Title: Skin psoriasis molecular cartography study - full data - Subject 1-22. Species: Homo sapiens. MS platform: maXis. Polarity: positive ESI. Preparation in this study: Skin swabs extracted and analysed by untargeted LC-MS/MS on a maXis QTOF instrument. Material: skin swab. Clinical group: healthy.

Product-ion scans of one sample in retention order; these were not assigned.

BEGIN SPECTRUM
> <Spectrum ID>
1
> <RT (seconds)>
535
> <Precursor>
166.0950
Peak m/z	RelativeIntensity [%]
123.012	2
124.087	11
125.066	2
148.082	3
166.097	100
END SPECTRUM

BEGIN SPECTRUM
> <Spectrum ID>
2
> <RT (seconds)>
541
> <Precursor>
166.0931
Peak m/z	RelativeIntensity [%]
107.043	3
107.061	3
109.003	3
124.087	14
125.081	4
150.059	2
166.096	100
END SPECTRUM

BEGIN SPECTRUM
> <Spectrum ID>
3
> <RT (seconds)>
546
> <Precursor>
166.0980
Peak m/z	RelativeIntensity [%]
82.025	6
124.085	29
125.069	5
166.099	100
END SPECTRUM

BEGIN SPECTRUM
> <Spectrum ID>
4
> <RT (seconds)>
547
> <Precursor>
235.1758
Peak m/z	RelativeIntensity [%]
86.094	10
168.035	6
190.026	4
193.094	4
193.120	2
235.180	100
END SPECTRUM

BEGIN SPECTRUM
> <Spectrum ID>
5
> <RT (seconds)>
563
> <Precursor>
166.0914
Peak m/z	RelativeIntensity [%]
124.086	100
124.866	4
148.081	11
150.061	13
151.012	20
END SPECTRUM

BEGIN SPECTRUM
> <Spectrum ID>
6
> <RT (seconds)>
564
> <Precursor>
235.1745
Peak m/z	RelativeIntensity [%]
86.097	100
105.003	22
188.094	20
190.018	14
191.141	14
END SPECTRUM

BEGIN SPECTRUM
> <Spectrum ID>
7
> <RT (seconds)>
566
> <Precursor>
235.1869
Peak m/z	RelativeIntensity [%]
86.096	100
165.969	20
END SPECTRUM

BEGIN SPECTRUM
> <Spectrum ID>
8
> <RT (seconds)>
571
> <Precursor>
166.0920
Peak m/z	RelativeIntensity [%]
81.041	23
83.055	32
124.087	100
125.084	28
END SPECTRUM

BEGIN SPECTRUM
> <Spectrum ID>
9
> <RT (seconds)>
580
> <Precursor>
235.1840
Peak m/z	RelativeIntensity [%]
86.095	100
148.004	22
176.064	25
194.056	17
END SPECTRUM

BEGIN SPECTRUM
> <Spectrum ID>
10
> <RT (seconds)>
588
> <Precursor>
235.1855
Peak m/z	RelativeIntensity [%]
86.095	100
87.973	11
104.004	20
136.036	10
148.008	13
169.034	13
190.023	18
191.020	13
193.117	13
END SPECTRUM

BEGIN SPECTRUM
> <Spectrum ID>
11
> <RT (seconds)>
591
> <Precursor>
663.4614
Peak m/z	RelativeIntensity [%]
327.078	29
383.145	26
439.201	29
440.199	10
495.268	42
496.266	22
551.323	33
552.332	12
607.393	25
663.457	100
END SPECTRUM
